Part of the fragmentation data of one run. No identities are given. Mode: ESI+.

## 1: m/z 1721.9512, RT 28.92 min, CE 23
strong (above 25% of base peak): 164.1483	172.0159	227.3869	261.1185	290.6077	367.4617	416.3236	580.4141	625.6671	668.5992	820.8732	924.1762	1427.5186	1721.9540

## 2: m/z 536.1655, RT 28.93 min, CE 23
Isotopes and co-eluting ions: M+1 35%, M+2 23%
strong (above 25% of base peak): 220.2470	299.0619	415.0363	503.1063
weak (below 25%): 213.1743	281.0495	357.7128

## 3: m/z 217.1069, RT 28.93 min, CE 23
strong (above 25% of base peak): 155.0701	217.1063
weak (below 25%): 74.0543	80.9481	114.9074

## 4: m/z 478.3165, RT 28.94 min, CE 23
strong (above 25% of base peak): 67.2053	92.9392	114.2604	135.6135	160.2509	225.4559	233.5617	262.4770

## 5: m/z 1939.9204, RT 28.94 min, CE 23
strong (above 25% of base peak): 350.7035	407.6673	521.0624	542.3102	548.7564	576.0703	1087.2703	1653.5278

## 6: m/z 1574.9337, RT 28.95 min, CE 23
strong (above 25% of base peak): 161.3193	162.3773	178.0884	182.8518	204.8681	356.1563	524.8351	589.7576

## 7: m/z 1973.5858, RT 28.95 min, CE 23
strong (above 25% of base peak): 156.6881	181.7805	210.2350	222.7327	231.9352	269.5956	354.8887	464.7233	784.0944	1455.7018	1519.3773	1528.0588

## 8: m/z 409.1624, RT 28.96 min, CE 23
strong (above 25% of base peak): 409.1619
weak (below 25%): 141.0045	203.0712	226.9084	229.7773	286.9358

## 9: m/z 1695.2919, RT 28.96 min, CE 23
strong (above 25% of base peak): 155.6965	161.0811	172.5677	351.9927	575.3234	624.6397	700.1935	798.0069	907.1341	1093.5708	1420.9421

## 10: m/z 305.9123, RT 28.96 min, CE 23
strong (above 25% of base peak): 75.1100	80.1060	121.0455	144.1073	150.1925	185.8996	202.0873	214.9955	256.8067	267.2325

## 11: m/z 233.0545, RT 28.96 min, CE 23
strong (above 25% of base peak): 233.0541
weak (below 25%): 74.0873	88.9463	105.0236	155.0263	161.8288

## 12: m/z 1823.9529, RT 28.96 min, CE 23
strong (above 25% of base peak): 202.0887	370.8007	404.5129	448.3131	474.9746	477.4576	577.1037	1120.4559	1249.5300

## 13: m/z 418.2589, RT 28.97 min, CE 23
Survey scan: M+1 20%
strong (above 25% of base peak): 50.4558	52.1856	58.2454	58.8557	61.8382	63.2965	67.9611	69.6944	73.3421	98.8484	106.7716	129.6693	138.3196	162.2524	185.5323	250.6819	348.4620	349.6649	385.3835

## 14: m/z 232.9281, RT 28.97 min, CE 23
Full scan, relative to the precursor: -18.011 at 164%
strong (above 25% of base peak): 88.9780	113.0276	126.1670	130.0943	155.1977	200.2426

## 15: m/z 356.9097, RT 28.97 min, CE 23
strong (above 25% of base peak): 62.0371	85.9151	222.0874	230.7875	287.0076

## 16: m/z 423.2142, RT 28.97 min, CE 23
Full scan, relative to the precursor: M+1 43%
strong (above 25% of base peak): 423.2141
weak (below 25%): 63.9569	212.8903	217.9363	231.0075

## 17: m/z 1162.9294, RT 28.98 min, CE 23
strong (above 25% of base peak): 148.1487	202.0888	375.2049	507.1033	534.5034	1101.9814

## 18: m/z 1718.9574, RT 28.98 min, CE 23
strong (above 25% of base peak): 178.0982	184.0685	193.4427	202.0888	294.2348	305.1468	386.4215	587.1942	974.8242	1271.6722	1585.0002

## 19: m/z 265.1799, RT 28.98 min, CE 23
strong (above 25% of base peak): 265.1789
weak (below 25%): 62.2468	69.3534	69.6769	71.8805	73.9936	79.6397	115.4629

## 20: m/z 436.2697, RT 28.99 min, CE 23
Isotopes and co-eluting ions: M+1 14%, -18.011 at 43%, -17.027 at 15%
strong (above 25% of base peak): 153.1028	203.0698	205.1046	233.8111	429.9250

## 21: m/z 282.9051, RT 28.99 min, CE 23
strong (above 25% of base peak): 72.0154	209.9608

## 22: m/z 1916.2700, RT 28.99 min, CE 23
strong (above 25% of base peak): 170.1171	180.8662	202.0888	255.2514	257.7137	941.6426	1372.2806	1721.0430

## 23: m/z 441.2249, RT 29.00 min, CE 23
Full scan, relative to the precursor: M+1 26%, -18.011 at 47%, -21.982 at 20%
strong (above 25% of base peak): 441.2242
weak (below 25%): 78.9675	137.8331	186.2043	275.9239	276.2850	376.3924	430.8118	430.8556

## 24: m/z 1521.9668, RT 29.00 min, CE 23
strong (above 25% of base peak): 172.5901	272.1748	282.3221	287.5347	331.8083	881.2374	1521.9774
weak (below 25%): 187.3217	357.2325	864.8848

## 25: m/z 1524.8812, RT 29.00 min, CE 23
strong (above 25% of base peak): 203.4755	239.7644	259.7764	267.0847	422.0104	618.4262	845.0002	1015.0592	1327.6765

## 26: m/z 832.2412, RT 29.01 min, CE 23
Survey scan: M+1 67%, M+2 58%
strong (above 25% of base peak): 299.0623	355.0701
weak (below 25%): 96.0547	101.8809	107.0584	149.0445	221.0841	239.0957	281.0519	359.0282	415.0380	429.0901	442.6553	706.1039

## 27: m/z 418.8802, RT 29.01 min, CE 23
strong (above 25% of base peak): 62.9689	138.1074	139.8524	216.1356	280.1294	282.9042	308.0581	327.2161	350.8918

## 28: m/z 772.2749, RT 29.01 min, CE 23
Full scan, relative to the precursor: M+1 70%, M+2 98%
strong (above 25% of base peak): 136.9301	216.2585	280.6954	314.1463	611.9757

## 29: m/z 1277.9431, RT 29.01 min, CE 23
strong (above 25% of base peak): 147.0603	254.9455	349.6811	549.9342	994.5545

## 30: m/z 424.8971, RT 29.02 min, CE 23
strong (above 25% of base peak): 54.9238	121.0513

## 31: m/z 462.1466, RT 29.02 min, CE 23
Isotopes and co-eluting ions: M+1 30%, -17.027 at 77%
strong (above 25% of base peak): 59.5020	77.7065	113.7078	125.0464	131.0488	189.7433	306.3681

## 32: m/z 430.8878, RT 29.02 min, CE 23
strong (above 25% of base peak): 103.8759	172.0532	182.1532	288.7370	359.0321	360.0289	361.0265
weak (below 25%): 66.0481

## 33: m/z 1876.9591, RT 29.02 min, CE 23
strong (above 25% of base peak): 159.3364	174.6768	202.0657	231.4525	236.0065	240.6587	257.8297	347.6568	351.4574	642.3843	1761.1011

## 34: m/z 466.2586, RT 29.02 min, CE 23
strong (above 25% of base peak): 55.0252	56.0368	110.0806	294.9616

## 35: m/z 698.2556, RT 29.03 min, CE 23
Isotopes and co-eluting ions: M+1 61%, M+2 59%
strong (above 25% of base peak): 85.9489	101.9480	123.8982	221.0840	239.0804	239.0950	295.1041	299.0630	319.7310	369.1212	433.7186	435.4438	498.7344	499.3952

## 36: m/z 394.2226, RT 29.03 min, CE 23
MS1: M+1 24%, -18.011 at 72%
strong (above 25% of base peak): 221.1869	239.7404	256.3083	289.8860	294.9144	365.1342

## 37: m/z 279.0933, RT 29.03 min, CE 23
strong (above 25% of base peak): 279.0929
weak (below 25%): 52.9318	103.9453	206.0305	267.9322	268.2570	269.8422

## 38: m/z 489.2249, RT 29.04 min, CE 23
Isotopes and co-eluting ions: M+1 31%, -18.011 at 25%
strong (above 25% of base peak): 489.2248
weak (below 25%): 65.9918	68.8883	146.1065	173.9335	185.9929	213.7742	213.9289	418.9951

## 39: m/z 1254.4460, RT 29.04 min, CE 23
strong (above 25% of base peak): 131.0033	202.0656	206.9583	318.8531	329.3357	359.2338	496.1487	634.5699

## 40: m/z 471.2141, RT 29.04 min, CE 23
strong (above 25% of base peak): 78.9782	141.8535	258.1552	270.1494	313.7630	452.6570	471.2153

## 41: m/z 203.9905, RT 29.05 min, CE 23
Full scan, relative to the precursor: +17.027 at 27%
strong (above 25% of base peak): 203.9903
weak (below 25%): 61.0614	173.8640

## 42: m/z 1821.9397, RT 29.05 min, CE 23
strong (above 25% of base peak): 235.3067	238.8514	291.3552	446.4363	712.9047	824.3666	1242.1116	1810.7783

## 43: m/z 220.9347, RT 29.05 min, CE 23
strong (above 25% of base peak): 90.9766
weak (below 25%): 52.0498	61.0310	70.0810	75.9471	136.0390	140.8492	189.8627

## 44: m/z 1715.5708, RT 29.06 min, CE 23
strong (above 25% of base peak): 202.0657	206.7458	219.7139	233.8833	303.2296	370.2390	683.0526	729.3770	824.4774	828.9348	943.6751	1089.9736	1181.3312	1303.4690

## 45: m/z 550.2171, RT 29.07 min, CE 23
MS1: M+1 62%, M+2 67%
strong (above 25% of base peak): 69.9887	71.9537	78.8946	88.0063	127.8633	269.8017	376.7300

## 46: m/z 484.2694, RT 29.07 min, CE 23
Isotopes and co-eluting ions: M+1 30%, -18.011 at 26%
strong (above 25% of base peak): 81.8874	107.9640	110.0229	146.1893	194.0114	203.0706	222.8644	266.1895	279.9034	484.2748

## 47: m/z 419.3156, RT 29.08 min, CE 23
strong (above 25% of base peak): 64.0890	116.9556	121.8855	136.0431	293.8819

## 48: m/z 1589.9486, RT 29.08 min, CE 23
strong (above 25% of base peak): 165.5849	195.7135	212.7072	234.9460	235.1867	349.0377	387.1554	841.1490

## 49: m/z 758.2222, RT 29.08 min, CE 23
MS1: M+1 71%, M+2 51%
strong (above 25% of base peak): 299.0620	355.0693	359.0281	415.0369	429.0893	503.1073
weak (below 25%): 149.0446	166.8372	167.0553	221.0845	225.0439	239.0951	250.2441	281.0515	282.8509	295.1040	341.0178	369.1208	411.3350	504.1089	758.2249

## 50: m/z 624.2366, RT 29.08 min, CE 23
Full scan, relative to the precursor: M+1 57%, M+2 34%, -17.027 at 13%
strong (above 25% of base peak): 105.0949	202.9407	221.0845	239.0949	260.8549	268.7529	295.1034	431.1085	447.4244

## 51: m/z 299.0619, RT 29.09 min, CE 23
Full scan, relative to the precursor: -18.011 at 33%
strong (above 25% of base peak): 89.9838	93.1080	238.1675	284.7626	299.0620

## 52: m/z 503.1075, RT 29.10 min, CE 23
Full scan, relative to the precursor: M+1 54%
strong (above 25% of base peak): 167.0557	199.0014	281.0513	299.0617	415.0364
weak (below 25%): 90.1101	278.2278	314.1315

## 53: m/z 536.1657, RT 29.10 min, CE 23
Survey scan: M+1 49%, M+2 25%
strong (above 25% of base peak): 281.0511	299.0616	415.0371	503.1053
weak (below 25%): 139.0871	161.0123	202.0868	297.2460	329.3300

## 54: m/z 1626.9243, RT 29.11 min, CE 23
strong (above 25% of base peak): 223.0643	236.2487	260.3934	518.4374	574.3474	598.5721	648.7126	888.0344	913.1059	1218.8181	1225.2692

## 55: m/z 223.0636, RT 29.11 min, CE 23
strong (above 25% of base peak): 223.0636
weak (below 25%): 59.9764	70.0714	131.9680	149.9265	180.9916

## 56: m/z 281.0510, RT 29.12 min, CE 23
strong (above 25% of base peak): 53.3487	60.7467	72.4377	78.7522	97.1725	105.4098	107.3966	117.5357	128.1117	139.4097	201.1064	209.6770	281.0502

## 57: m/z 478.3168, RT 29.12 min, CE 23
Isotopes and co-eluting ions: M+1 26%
strong (above 25% of base peak): 92.9149	99.0381	203.0711	285.7176	314.7744	336.1117	359.9668	397.0132	435.9255	474.7996

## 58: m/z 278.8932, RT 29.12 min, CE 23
strong (above 25% of base peak): 203.0849
weak (below 25%): 57.9943	64.0074	116.8854	153.1304	165.0562	227.0434

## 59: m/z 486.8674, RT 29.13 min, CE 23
strong (above 25% of base peak): 54.9743	91.9443	109.9081	113.9338	154.0609	182.0812	312.0732

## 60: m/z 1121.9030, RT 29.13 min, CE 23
strong (above 25% of base peak): 156.0623	156.9453	202.0657	655.4914	967.7990

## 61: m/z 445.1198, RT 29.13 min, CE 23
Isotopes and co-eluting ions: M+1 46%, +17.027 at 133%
strong (above 25% of base peak): 63.9955	70.0225	88.9091	141.0466	268.8031	359.0284

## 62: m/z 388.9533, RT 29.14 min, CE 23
strong (above 25% of base peak): 171.1983	250.1248	265.9320	290.3333

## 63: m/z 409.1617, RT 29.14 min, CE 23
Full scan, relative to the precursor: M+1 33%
strong (above 25% of base peak): 259.2642	409.1644
weak (below 25%): 67.9580	181.1859	207.9984	292.2551	298.7804	376.0293

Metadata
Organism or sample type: Homo sapiens
Acquired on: Thermo Orbitrap Exploris 240
Material: cultured fibroblast cells
Time: 48 hours post infection
Treatment: HCMV infection (TB40/E-GFP)
Strain: HFF-hTERT fibroblasts
Run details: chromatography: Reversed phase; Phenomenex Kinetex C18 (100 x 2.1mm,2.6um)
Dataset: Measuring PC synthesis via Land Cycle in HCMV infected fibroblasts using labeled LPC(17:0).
